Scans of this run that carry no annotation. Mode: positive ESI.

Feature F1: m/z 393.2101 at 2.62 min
[105.0697, 5%]
[116.0696, 4%]
[120.0798, 6%]
[129.1029, 4%]
[135.0778, 6%]
[136.0733, 8%]
[149.0608, 4%]
[156.1131, 7%]
[184.1091, 6%]
[213.1610, 6%]
[249.1524, 5%]
[391.1576, 4%]
[393.2094, 100%]

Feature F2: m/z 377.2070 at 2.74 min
[105.0686, 33%]
[106.0721, 7%]
[120.0821, 5%]
[123.0526, 4%]
[140.0562, 7%]
[152.0611, 6%]
[168.0974, 4%]
[185.1665, 9%]
[213.1622, 6%]
[215.1377, 6%]
[218.0822, 7%]
[223.1011, 4%]
[225.1212, 11%]
[237.1201, 5%]
[239.1676, 4%]
[245.1269, 6%]
[255.1398, 14%]
[261.1226, 7%]
[361.1627, 4%]
[375.0892, 6%]
[375.1755, 9%]
[377.2071, 100%]

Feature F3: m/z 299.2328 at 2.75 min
[105.0706, 18%]
[132.0773, 10%]
[134.1014, 6%]
[140.0588, 7%]
[141.0642, 7%]
[181.1317, 30%]
[182.1370, 8%]
[184.1723, 5%]
[185.0644, 6%]
[193.0860, 6%]
[195.1088, 6%]
[209.1087, 8%]
[211.1456, 9%]
[219.1044, 7%]
[225.0852, 6%]
[226.1088, 9%]
[229.1546, 11%]
[237.1257, 6%]
[255.1074, 5%]
[257.2447, 14%]
[283.1518, 6%]
[297.1628, 8%]
[299.2332, 100%]

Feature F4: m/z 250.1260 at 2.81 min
[105.0693, 12%]
[106.0706, 6%]
[129.0735, 4%]
[134.0997, 6%]
[148.1125, 7%]
[152.0536, 7%]
[169.0709, 4%]
[183.1080, 4%]
[193.0862, 6%]
[232.1023, 11%]
[234.0855, 4%]
[248.1140, 6%]
[250.1256, 100%]

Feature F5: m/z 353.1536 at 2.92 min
[95.0485, 6%]
[98.0072, 10%]
[99.0440, 4%]
[105.0713, 8%]
[119.0884, 3%]
[123.0810, 6%]
[125.0310, 5%]
[140.0533, 96%]
[141.0552, 9%]
[142.0481, 10%]
[145.0939, 3%]
[151.0721, 5%]
[169.0827, 6%]
[197.0790, 3%]
[198.0833, 5%]
[223.1462, 4%]
[229.1345, 5%]
[230.1328, 3%]
[257.1289, 13%]
[258.1133, 5%]
[335.1394, 10%]
[337.1601, 3%]
[351.1998, 10%]
[353.1523, 100%]

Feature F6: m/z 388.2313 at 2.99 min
[97.0110, 3%]
[105.0699, 4%]
[106.0725, 3%]
[119.0854, 4%]
[128.0632, 3%]
[129.0689, 3%]
[143.0840, 4%]
[152.0519, 6%]
[153.0579, 5%]
[161.0430, 3%]
[166.0661, 4%]
[178.0696, 4%]
[192.0819, 3%]
[195.1167, 3%]
[203.0814, 3%]
[204.0810, 9%]
[216.0838, 6%]
[218.1004, 3%]
[220.0832, 5%]
[230.0997, 3%]
[232.0812, 3%]
[232.1161, 6%]
[233.1175, 3%]
[246.0935, 7%]
[246.1280, 3%]
[247.0955, 4%]
[255.1117, 4%]
[270.1328, 6%]
[288.1402, 3%]
[300.1767, 5%]
[338.1940, 6%]
[356.2049, 8%]
[358.2209, 3%]
[370.2185, 3%]
[386.2171, 4%]
[388.2307, 100%]

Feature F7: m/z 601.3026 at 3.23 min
[105.0721, 5%]
[374.2566, 6%]
[405.1887, 5%]
[455.2352, 8%]
[483.2722, 9%]
[484.2821, 7%]
[497.2538, 7%]
[513.2380, 5%]
[541.2789, 26%]
[542.2767, 6%]
[555.2920, 8%]
[570.2792, 6%]
[599.3570, 10%]
[601.3019, 100%]

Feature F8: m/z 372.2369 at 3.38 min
[105.0705, 10%]
[109.1011, 5%]
[115.0560, 7%]
[125.0403, 3%]
[126.0427, 4%]
[128.0627, 6%]
[130.0730, 8%]
[131.0840, 8%]
[132.0956, 7%]
[134.0959, 6%]
[134.9794, 4%]
[135.0770, 6%]
[139.0425, 6%]
[140.0533, 5%]
[141.0695, 7%]
[142.0798, 4%]
[143.0850, 11%]
[145.0976, 5%]
[152.0526, 5%]
[157.1007, 9%]
[169.0982, 5%]
[173.1367, 4%]
[178.0680, 5%]
[180.0885, 7%]
[183.1174, 5%]
[191.0654, 6%]
[225.1623, 5%]
[231.1027, 3%]
[265.1390, 6%]
[272.1388, 4%]
[272.2004, 3%]
[340.2080, 4%]
[370.1811, 5%]
[372.2350, 100%]

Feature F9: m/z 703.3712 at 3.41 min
[134.1001, 6%]
[140.0499, 5%]
[164.1046, 4%]
[195.0970, 4%]
[262.1501, 5%]
[316.1659, 6%]
[316.1898, 6%]
[317.1999, 5%]
[336.1298, 5%]
[337.1912, 5%]
[338.1722, 21%]
[339.1745, 11%]
[355.1948, 5%]
[381.2139, 9%]
[397.1850, 6%]
[421.2307, 5%]
[427.2207, 73%]
[428.2230, 23%]
[429.2333, 7%]
[450.2738, 5%]
[494.2614, 9%]
[512.2708, 14%]
[513.2686, 3%]
[637.2776, 4%]
[638.2764, 4%]
[640.2769, 4%]
[700.3668, 7%]
[703.3719, 100%]

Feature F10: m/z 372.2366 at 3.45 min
[97.0194, 6%]
[115.0523, 5%]
[140.0529, 8%]
[152.0568, 8%]
[159.1158, 6%]
[161.0882, 8%]
[166.0708, 7%]
[191.0763, 9%]
[218.0999, 7%]
[288.1815, 24%]
[340.2089, 20%]
[341.2177, 7%]
[370.2231, 8%]
[372.2357, 100%]

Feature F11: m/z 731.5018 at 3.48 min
[276.1031, 10%]
[327.1414, 9%]
[465.3204, 5%]
[488.3409, 6%]
[731.5037, 100%]

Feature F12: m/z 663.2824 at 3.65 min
[95.0907, 3%]
[134.0966, 100%]
[135.0998, 13%]
[137.0975, 3%]
[164.1083, 5%]
[209.1279, 13%]
[270.1839, 12%]
[271.1878, 6%]
[294.1827, 11%]
[298.1804, 84%]
[299.1837, 24%]
[300.1887, 6%]
[369.2200, 9%]
[370.2204, 4%]
[454.2701, 81%]
[455.2745, 29%]
[456.2784, 3%]
[541.2765, 5%]
[569.2715, 4%]
[645.3625, 29%]
[646.3662, 12%]
[647.3698, 7%]
[648.3638, 3%]
[663.2842, 25%]

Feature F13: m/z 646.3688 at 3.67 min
[119.0736, 3%]
[134.0966, 71%]
[135.0987, 6%]
[205.1341, 2%]
[246.1143, 6%]
[270.1855, 9%]
[298.1811, 100%]
[299.1835, 19%]
[300.1865, 2%]
[369.2156, 2%]
[454.2696, 23%]
[455.2720, 7%]
[646.3681, 18%]

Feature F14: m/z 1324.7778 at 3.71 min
[134.0980, 7%]
[246.1180, 4%]
[270.1871, 4%]
[294.1805, 9%]
[295.1864, 2%]
[298.1804, 73%]
[299.1848, 14%]
[300.1867, 3%]
[369.2164, 10%]
[370.2189, 2%]
[454.2697, 100%]
[455.2746, 26%]
[456.2787, 5%]
[457.2813, 2%]
[645.3650, 77%]
[646.3676, 28%]
[647.3666, 8%]
[648.3740, 3%]
[662.3901, 11%]
[663.3969, 7%]
[684.3771, 3%]

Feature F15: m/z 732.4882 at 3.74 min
[268.1941, 11%]
[269.1907, 8%]
[381.2761, 5%]
[534.3492, 8%]
[545.3596, 8%]
[546.3755, 4%]
[599.4507, 9%]
[600.4500, 4%]
[643.4415, 13%]
[644.4432, 6%]
[645.4501, 6%]
[732.4883, 100%]

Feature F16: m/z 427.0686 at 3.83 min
[91.0536, 4%]
[103.0298, 9%]
[107.0847, 3%]
[108.9604, 29%]
[109.9622, 4%]
[110.9567, 14%]
[117.0071, 5%]
[124.0230, 4%]
[125.0290, 4%]
[126.9714, 4%]
[131.0266, 9%]
[133.0216, 5%]
[140.0522, 100%]
[141.0529, 7%]
[144.9369, 20%]
[145.9360, 4%]
[146.9350, 20%]
[148.9315, 6%]
[157.0759, 5%]
[159.0211, 5%]
[170.9522, 11%]
[172.9325, 27%]
[174.9288, 23%]
[176.9283, 6%]
[183.0576, 7%]
[240.9961, 7%]
[242.9926, 14%]
[244.9877, 8%]
[268.9875, 8%]
[270.9911, 8%]
[273.0022, 17%]
[391.0995, 13%]
[393.0964, 10%]
[425.0625, 40%]
[425.1102, 4%]
[427.0696, 76%]

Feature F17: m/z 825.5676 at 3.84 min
[410.2127, 6%]
[411.2174, 7%]
[412.1795, 4%]
[414.2288, 6%]
[437.1921, 31%]
[438.2034, 13%]
[765.5556, 7%]
[766.5500, 6%]
[825.5670, 100%]

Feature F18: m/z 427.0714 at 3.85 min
[105.0724, 4%]
[108.9601, 24%]
[110.9576, 25%]
[117.0105, 7%]
[122.9756, 4%]
[124.9727, 5%]
[131.0261, 12%]
[132.0335, 4%]
[140.0527, 100%]
[141.0556, 10%]
[142.0495, 4%]
[144.9377, 22%]
[146.9342, 46%]
[147.9372, 4%]
[148.9301, 12%]
[152.9874, 4%]
[170.9550, 5%]
[172.9326, 29%]
[174.9291, 26%]
[176.9252, 15%]
[183.0577, 5%]
[188.9472, 4%]
[237.0278, 4%]
[240.9936, 12%]
[242.9925, 17%]
[244.9888, 4%]
[268.9906, 15%]
[270.9969, 7%]
[273.0005, 14%]
[286.9997, 4%]
[355.1200, 4%]
[391.1013, 17%]
[393.1000, 6%]
[407.0507, 3%]
[425.0602, 31%]
[427.0712, 74%]

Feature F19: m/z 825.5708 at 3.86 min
[337.1570, 5%]
[415.2075, 11%]
[437.1959, 23%]
[438.1993, 12%]
[766.5353, 5%]
[825.5665, 100%]

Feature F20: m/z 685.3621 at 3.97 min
[134.0954, 14%]
[156.0802, 5%]
[164.1048, 5%]
[196.1042, 2%]
[211.1178, 3%]
[270.1840, 2%]
[271.1955, 2%]
[298.1833, 7%]
[299.1865, 3%]
[304.1094, 3%]
[316.1618, 7%]
[319.1789, 2%]
[320.1624, 33%]
[321.1653, 13%]
[322.1620, 2%]
[337.1869, 8%]
[338.1909, 4%]
[364.2073, 2%]
[387.2071, 7%]
[397.1880, 9%]
[409.2088, 100%]
[410.2121, 25%]
[411.2135, 5%]
[420.2267, 3%]
[422.2446, 2%]
[432.2621, 3%]
[433.2567, 4%]
[457.2263, 3%]
[476.2506, 8%]
[477.2577, 3%]
[494.2599, 22%]
[495.2674, 5%]
[507.2915, 3%]
[683.3329, 3%]
[685.3658, 82%]

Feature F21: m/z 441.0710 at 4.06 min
[95.0782, 5%]
[98.0076, 8%]
[122.9762, 54%]
[124.9724, 35%]
[125.0304, 9%]
[126.9680, 6%]
[135.0779, 8%]
[140.0527, 100%]
[141.0569, 7%]
[142.0473, 7%]
[150.9702, 5%]
[155.0638, 4%]
[183.0591, 14%]
[186.9476, 33%]
[187.9502, 10%]
[188.9461, 33%]
[255.0134, 12%]
[257.0082, 11%]
[285.0010, 6%]
[316.1855, 5%]
[407.0528, 13%]
[409.0453, 9%]
[410.0602, 5%]
[421.0293, 14%]
[423.0255, 12%]
[425.0305, 4%]
[439.0783, 30%]
[441.0722, 62%]

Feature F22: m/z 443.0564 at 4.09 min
[94.0639, 3%]
[98.0060, 6%]
[99.0146, 3%]
[122.9763, 15%]
[124.9725, 13%]
[125.0289, 3%]
[126.9694, 4%]
[134.0974, 4%]
[140.0532, 100%]
[141.0554, 14%]
[142.0491, 8%]
[150.9709, 3%]
[152.9686, 3%]
[155.0691, 3%]
[157.0785, 5%]
[183.0588, 16%]
[184.0606, 3%]
[188.9443, 11%]
[285.0002, 2%]
[287.0017, 4%]
[291.1487, 3%]
[316.1882, 2%]
[387.0644, 2%]
[405.0782, 2%]
[407.0571, 2%]
[409.0590, 4%]
[411.0592, 2%]
[425.0406, 5%]
[427.0474, 2%]
[441.0622, 16%]
[441.2089, 2%]
[443.0544, 27%]

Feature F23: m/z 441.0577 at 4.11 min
[98.0052, 10%]
[99.0149, 3%]
[122.9754, 18%]
[124.9736, 5%]
[125.0305, 6%]
[131.0045, 3%]
[140.0527, 100%]
[141.0560, 13%]
[157.0799, 15%]
[183.0599, 12%]
[183.0879, 4%]
[185.0522, 5%]
[186.9478, 11%]
[188.9483, 4%]
[221.0285, 4%]
[257.0087, 4%]
[316.1882, 3%]
[407.0620, 3%]
[423.0389, 9%]
[425.0465, 7%]
[439.0394, 3%]
[439.0770, 9%]
[441.0597, 20%]

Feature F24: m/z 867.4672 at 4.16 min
[100.1121, 11%]
[156.1017, 7%]
[171.1457, 9%]
[245.1782, 7%]
[258.1478, 17%]
[275.1707, 13%]
[296.1105, 7%]
[301.1897, 8%]
[304.1572, 8%]
[313.1888, 7%]
[344.2537, 18%]
[347.2329, 18%]
[375.2235, 7%]
[377.1553, 7%]
[395.1617, 13%]
[418.2643, 14%]
[419.2792, 8%]
[422.2101, 18%]
[437.1932, 9%]
[451.1965, 7%]
[520.3179, 8%]
[522.2621, 7%]
[523.2680, 9%]
[524.2614, 7%]
[529.3038, 12%]
[530.3062, 8%]
[573.3716, 8%]
[578.3226, 7%]
[605.3387, 9%]
[641.3308, 12%]
[648.3820, 7%]
[649.3660, 9%]
[720.3956, 10%]
[796.4188, 8%]
[839.4785, 7%]
[867.4658, 100%]

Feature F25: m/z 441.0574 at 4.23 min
[98.0050, 6%]
[122.9738, 6%]
[125.0293, 7%]
[129.0090, 3%]
[140.0527, 100%]
[141.0558, 6%]
[142.0514, 3%]
[157.0802, 10%]
[158.0825, 4%]
[183.0568, 13%]
[186.9487, 4%]
[237.1109, 4%]
[268.9728, 3%]
[405.0740, 4%]
[423.0443, 4%]
[425.0411, 10%]
[441.0551, 29%]

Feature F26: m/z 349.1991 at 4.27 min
[100.1196, 12%]
[250.1777, 7%]
[251.1828, 5%]
[349.1979, 100%]

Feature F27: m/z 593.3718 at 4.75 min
[121.0619, 16%]
[167.0630, 5%]
[194.1270, 9%]
[292.2000, 6%]
[307.1572, 10%]
[309.2047, 100%]
[310.2073, 18%]
[325.1691, 8%]
[341.1412, 20%]
[343.1793, 15%]
[507.2968, 8%]
[590.3267, 8%]
[591.3344, 7%]

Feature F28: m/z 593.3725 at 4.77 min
[121.0615, 9%]
[122.0684, 3%]
[183.1335, 3%]
[194.1272, 4%]
[195.1346, 4%]
[209.1126, 3%]
[223.1303, 3%]
[235.1305, 9%]
[291.1955, 6%]
[292.1935, 3%]
[309.2035, 100%]
[310.2077, 24%]
[311.2099, 5%]
[321.1133, 4%]
[323.1298, 7%]
[324.1872, 3%]
[325.1706, 10%]
[326.1720, 5%]
[341.1412, 8%]
[343.1780, 10%]
[575.3602, 5%]
[576.3675, 4%]
[591.3411, 3%]

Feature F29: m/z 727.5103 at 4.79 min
[313.1725, 3%]
[415.1350, 4%]
[437.1928, 4%]
[438.1923, 4%]
[478.3358, 4%]
[727.5103, 100%]

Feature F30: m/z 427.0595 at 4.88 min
[95.0519, 5%]
[97.0315, 3%]
[113.0151, 5%]
[122.9745, 6%]
[123.0430, 6%]
[124.9746, 7%]
[125.0274, 5%]
[140.0530, 100%]
[141.0544, 9%]
[142.0475, 10%]
[157.0771, 11%]
[158.0793, 4%]
[169.0410, 4%]
[197.0364, 8%]
[199.0399, 3%]
[205.0186, 6%]
[220.0796, 4%]
[233.0090, 6%]
[235.0077, 5%]
[250.9839, 3%]
[252.9759, 13%]
[286.0153, 3%]
[371.0866, 3%]
[389.0897, 3%]
[391.0828, 9%]
[409.0454, 5%]
[409.0898, 3%]
[410.0459, 4%]
[411.0525, 3%]
[425.0619, 44%]
[427.0576, 38%]

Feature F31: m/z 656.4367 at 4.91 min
[325.1676, 6%]
[337.1020, 6%]
[393.2879, 6%]
[506.3665, 5%]
[576.3590, 5%]
[656.4356, 100%]

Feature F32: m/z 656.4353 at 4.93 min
[244.1348, 4%]
[307.1582, 5%]
[325.1627, 6%]
[393.2882, 5%]
[656.4363, 100%]

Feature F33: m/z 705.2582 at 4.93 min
[250.1830, 9%]
[291.1948, 11%]
[363.2615, 6%]
[436.2813, 100%]
[436.3421, 5%]
[437.2825, 25%]
[438.2888, 6%]
[523.2281, 3%]
[553.2455, 3%]
[573.2112, 3%]
[583.2595, 3%]
[604.4415, 5%]
[646.2444, 11%]
[648.2438, 4%]
[703.3759, 4%]
[705.2600, 45%]

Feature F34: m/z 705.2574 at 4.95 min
[250.1796, 5%]
[291.1924, 15%]
[292.1960, 5%]
[325.1719, 3%]
[340.2259, 6%]
[341.2345, 4%]
[435.1725, 4%]
[436.2830, 100%]
[437.2858, 21%]
[438.2863, 6%]
[496.3075, 4%]
[523.2424, 4%]
[524.2443, 3%]
[525.2501, 6%]
[526.2496, 3%]
[553.2422, 5%]
[560.1907, 5%]
[568.2532, 5%]
[646.2466, 21%]
[647.2495, 3%]
[687.3939, 6%]
[705.2594, 37%]

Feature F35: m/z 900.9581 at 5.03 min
[428.2191, 11%]
[428.7211, 4%]
[460.2193, 15%]
[460.7179, 6%]
[461.2229, 3%]
[769.3800, 2%]
[839.4674, 100%]
[839.5668, 3%]
[839.6266, 2%]
[840.4706, 45%]
[841.4705, 9%]

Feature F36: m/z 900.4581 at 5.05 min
[428.2193, 6%]
[428.7205, 4%]
[429.2181, 2%]
[442.2123, 2%]
[460.2189, 16%]
[460.7175, 8%]
[461.2198, 2%]
[839.4673, 100%]
[840.4712, 35%]
[841.4696, 4%]
[888.4474, 3%]
[900.4580, 4%]

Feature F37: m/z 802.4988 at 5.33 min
[407.1777, 29%]
[802.4961, 100%]

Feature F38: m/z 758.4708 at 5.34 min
[140.0490, 7%]
[669.4254, 7%]
[758.4747, 100%]

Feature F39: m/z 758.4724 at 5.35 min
[460.2212, 5%]
[755.5237, 6%]
[758.4711, 100%]

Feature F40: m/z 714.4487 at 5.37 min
[710.5015, 7%]
[714.4471, 100%]

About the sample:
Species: Cyanobacteria
Mass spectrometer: maXis
Data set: Cyanobacteria Plate 32 33 34
